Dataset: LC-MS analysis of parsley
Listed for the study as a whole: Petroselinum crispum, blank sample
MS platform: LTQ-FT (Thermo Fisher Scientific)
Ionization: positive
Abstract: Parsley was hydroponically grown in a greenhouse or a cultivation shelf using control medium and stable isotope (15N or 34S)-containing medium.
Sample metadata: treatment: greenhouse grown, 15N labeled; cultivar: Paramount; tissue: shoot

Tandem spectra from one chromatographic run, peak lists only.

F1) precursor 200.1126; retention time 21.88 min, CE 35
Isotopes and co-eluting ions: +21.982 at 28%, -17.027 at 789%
Product m/z	82.1047	83.0783	95.0595	95.9037	98.0139	101.8863	106.9308	107.9346	111.0246	121.1306	123.1156	127.9384	140.0216	141.8841	154.0823	156.0462	158.9263	164.1573	172.1060	177.0060	181.9702	183.0587
rel. int.	7	6	10	5	24	4	11	5	19	4	5	5	4	5	9	4	45	16	6	6	68	100

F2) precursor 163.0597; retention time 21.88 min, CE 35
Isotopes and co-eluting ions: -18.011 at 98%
Product m/z	86.9070	102.9944	104.9082	107.0062	117.0286	121.0203	127.0100	135.0087	144.9194
rel. int.	4	22	10	9	36	100	4	7	98

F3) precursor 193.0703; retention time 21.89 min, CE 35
Product m/z	86.9586	117.0599	119.0186	120.8858	123.0377	128.8915	134.9341	137.1311	146.9153	149.0134	156.9215	165.0099	174.9844
rel. int.	3	3	4	4	4	6	4	4	100	5	40	16	67

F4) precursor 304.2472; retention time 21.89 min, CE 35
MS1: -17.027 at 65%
Product m/z	133.1397	141.8250	183.0839	199.2391	216.1295	217.1737	231.0967	244.1036	258.2029	259.0038	259.9985	262.8119	276.1979	282.2526	286.0426	286.8029
rel. int.	4	3	4	10	3	8	4	6	6	4	5	14	6	3	45	100

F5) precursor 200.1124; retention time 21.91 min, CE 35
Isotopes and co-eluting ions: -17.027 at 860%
Product m/z	66.9268	67.9681	69.0025	69.9627	80.0504	96.8586	106.9818	108.0122	110.0602	111.0627	115.1073	127.9875	129.0805	130.0769	153.9963	155.1749	158.9599	164.1532	169.9065	171.9717	181.9977	183.0832
rel. int.	8	10	14	13	10	11	10	8	9	12	15	9	9	8	12	10	58	28	7	17	90	100

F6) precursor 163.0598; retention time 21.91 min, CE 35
Product m/z	89.0495	102.9891	104.9749	107.0111	116.8572	120.9891	126.9980	134.9174	144.9632
rel. int.	4	25	19	12	36	100	7	11	93

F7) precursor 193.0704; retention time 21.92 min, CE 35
Product m/z	86.9280	116.9972	121.0406	122.9499	128.9429	136.9464	146.9977	151.0814	156.9159	163.0036	164.9112	175.0325	183.9886
rel. int.	6	6	5	5	9	4	100	5	54	9	24	92	4

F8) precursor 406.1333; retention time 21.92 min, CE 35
Product m/z	133.1451	176.9356	179.9852	181.1151	226.9880	264.1418	299.9894	315.8944	328.3906	335.1980	347.0726	360.2728	361.2707	363.0822	387.4204	388.1994	396.1622
rel. int.	4	3	13	27	100	12	5	9	8	4	6	7	4	5	6	5	5

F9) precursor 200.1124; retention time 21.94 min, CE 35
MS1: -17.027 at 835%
Product m/z	70.9851	72.9473	81.0208	84.0740	88.0266	94.8660	96.9891	101.8957	111.0883	112.0691	122.0508	138.0323	153.9720	155.0118	157.8197	158.9427	163.8467	168.1582	171.9936	182.0015	183.1008	191.0662
rel. int.	7	5	9	8	5	10	5	5	9	5	5	5	10	8	8	46	18	8	14	47	100	7

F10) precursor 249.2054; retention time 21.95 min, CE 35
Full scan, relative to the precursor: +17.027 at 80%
Product m/z	100.8947	114.9550	116.9957	122.9262	135.0295	172.9889	175.0714	193.0885	202.9688	231.0117
rel. int.	9	20	13	3	4	100	8	3	6	38

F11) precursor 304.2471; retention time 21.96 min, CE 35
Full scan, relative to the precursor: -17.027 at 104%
Product m/z	140.9933	142.0985	143.0608	157.0125	158.0555	163.9323	184.0748	199.0686	199.9806	203.1509	203.9518	245.1101	247.0108	248.1578	258.0169	259.3045	260.1510	262.9687	276.1179	286.1421	287.0007	295.2251
rel. int.	6	5	5	10	6	6	5	7	6	4	7	4	4	6	20	6	11	64	20	100	81	13

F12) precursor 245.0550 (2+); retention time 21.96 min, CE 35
Product m/z	101.0068	115.1102	128.9491	147.0994	163.0538	167.2243	171.0005	172.1378	183.2190	187.0163	188.8674	197.4705	198.3022	199.1021	200.9362	201.7885	203.1481	208.9980	217.1320	227.0469	227.9748	231.2285
rel. int.	3	3	5	4	5	3	8	5	7	9	6	4	8	29	11	4	5	9	34	100	8	5

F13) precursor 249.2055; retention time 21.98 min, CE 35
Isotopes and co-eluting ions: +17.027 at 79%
Product m/z	114.9456	116.8934	123.0123	134.9949	172.9756	174.9851	193.1725	203.0728	221.1313	231.0555
rel. int.	35	10	5	4	100	8	5	7	3	42

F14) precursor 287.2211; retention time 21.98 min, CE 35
Product m/z	108.9598	123.9522	125.0019	142.9152	170.8945	173.0606	174.9206	186.9984	200.8977	203.1979	222.8773	224.9113	227.1141	229.2820	241.0910	245.1310	245.8720	256.9835	259.1649	269.2947	271.0982	272.1708
rel. int.	5	7	71	14	17	7	9	9	14	35	15	22	11	5	26	10	6	5	47	100	8	8

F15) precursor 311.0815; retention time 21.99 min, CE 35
Product m/z	144.9018	162.9263	167.0171	171.1022	181.0520	189.1015	235.0215	283.0295	292.9826
rel. int.	3	23	7	12	100	15	21	5	19

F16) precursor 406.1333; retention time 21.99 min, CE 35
Product m/z	141.0608	179.8595	181.0488	208.9207	227.0471	244.1685	260.0781	289.2300	292.8848	311.2512	317.9309	343.4143	347.2101	359.8383	360.7898	388.1140	388.9869
rel. int.	6	7	22	6	100	4	4	3	5	8	6	3	15	41	5	28	9

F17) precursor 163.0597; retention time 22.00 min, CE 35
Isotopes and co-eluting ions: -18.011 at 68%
Product m/z	86.9581	102.9714	104.9910	107.0317	116.9623	120.9324	127.0047	134.9579	145.0218
rel. int.	12	21	29	11	42	83	8	12	100

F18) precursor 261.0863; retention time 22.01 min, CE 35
Product m/z	130.9728	171.0535	215.0269	219.9816	233.0193	243.1553
rel. int.	100	4	8	11	3	12

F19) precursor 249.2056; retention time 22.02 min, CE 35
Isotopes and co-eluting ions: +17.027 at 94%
Product m/z	100.9355	114.9215	116.8406	135.0530	172.9935	174.8294	193.0364	202.9686	220.9402	230.9957
rel. int.	8	32	11	5	100	7	5	10	6	49

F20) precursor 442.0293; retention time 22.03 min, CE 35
Product m/z	203.1474	216.0928	225.1643	228.1119	247.1104	288.0513	312.2893	315.1802	340.1963	349.8609	367.8716	370.0349	383.1241	396.3541	397.1998	397.9145	400.9383	406.1245	422.7472	423.3587	424.1612	424.9722
rel. int.	6	8	5	5	10	5	5	7	8	9	5	100	12	15	6	19	5	8	8	21	35	9

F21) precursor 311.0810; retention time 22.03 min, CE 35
Product m/z	130.9320	144.9532	162.9143	166.9952	171.0759	180.9852	189.0040	235.0479	283.0682	293.0040
rel. int.	3	4	27	7	12	100	15	18	5	17

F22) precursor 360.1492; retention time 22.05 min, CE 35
Product m/z	153.8757	162.1357	166.0013	178.9246	179.9437	180.9754	197.0773	198.2091	287.8683	288.9260	293.0371	301.0985	313.7878	315.2181	323.0488	324.8047	332.1680	341.3454	342.4076
rel. int.	4	5	3	4	13	3	16	9	3	10	5	4	12	13	5	35	8	100	57

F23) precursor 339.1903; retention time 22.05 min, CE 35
Product m/z	130.9864	133.1264	151.0267	160.9115	177.1510	188.9645	206.9458	208.9478	219.1273	223.0874	281.2747	285.3403	291.9526	293.0463	294.9963	297.0008	298.1967	303.1790	309.1117	311.1575	321.1187	322.1785
rel. int.	48	25	5	4	17	18	100	5	4	7	5	4	5	56	7	11	7	15	4	15	51	5

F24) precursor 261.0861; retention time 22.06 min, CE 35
Product m/z	130.9215	146.9522	171.0159	215.0016	219.1273	219.9789	243.1073
rel. int.	100	3	4	7	3	8	11

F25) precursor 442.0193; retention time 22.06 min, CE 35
Product m/z	129.8559	205.1680	261.7623	267.2357	280.1077	285.3280	287.8967	311.0097	350.9976	353.2527	367.9698	370.1043	382.1987	383.4170	396.3335	397.7810	398.3870	405.3980	411.4615	423.4699	424.4305	425.1335
rel. int.	11	16	10	11	11	11	21	22	19	10	12	95	22	16	10	12	9	17	28	100	53	15

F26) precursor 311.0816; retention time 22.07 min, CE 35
Product m/z	130.8997	163.0129	166.9807	171.1130	180.9802	189.0990	235.0278	283.2157	293.0373
rel. int.	3	26	6	11	100	16	15	6	21

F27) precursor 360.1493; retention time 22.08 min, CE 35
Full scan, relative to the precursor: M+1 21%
Product m/z	105.9238	148.9993	179.1152	180.0371	197.1825	198.0948	231.0675	289.2389	296.8192	299.7897	313.6839	316.3216	324.7741	341.4095	342.8466
rel. int.	3	8	11	22	16	12	4	6	5	6	20	3	44	100	53

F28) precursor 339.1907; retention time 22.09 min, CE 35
Product m/z	128.0235	130.9562	133.0958	177.0732	188.9766	190.8961	195.1506	207.0813	209.0646	223.1387	247.1807	253.1547	272.1104	292.9816	294.0862	295.0669	296.9935	298.0989	300.7396	302.9865	311.1309	320.9977
rel. int.	3	53	21	22	28	15	5	91	12	3	4	3	4	100	3	23	23	9	7	6	14	69

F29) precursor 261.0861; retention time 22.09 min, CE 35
Product m/z	130.9572	170.9227	215.0857	243.0198
rel. int.	100	3	3	13

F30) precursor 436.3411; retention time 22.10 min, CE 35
Product m/z	148.9855	278.9897	294.2253	375.4224	391.1871	417.8968
rel. int.	7	8	3	4	100	4
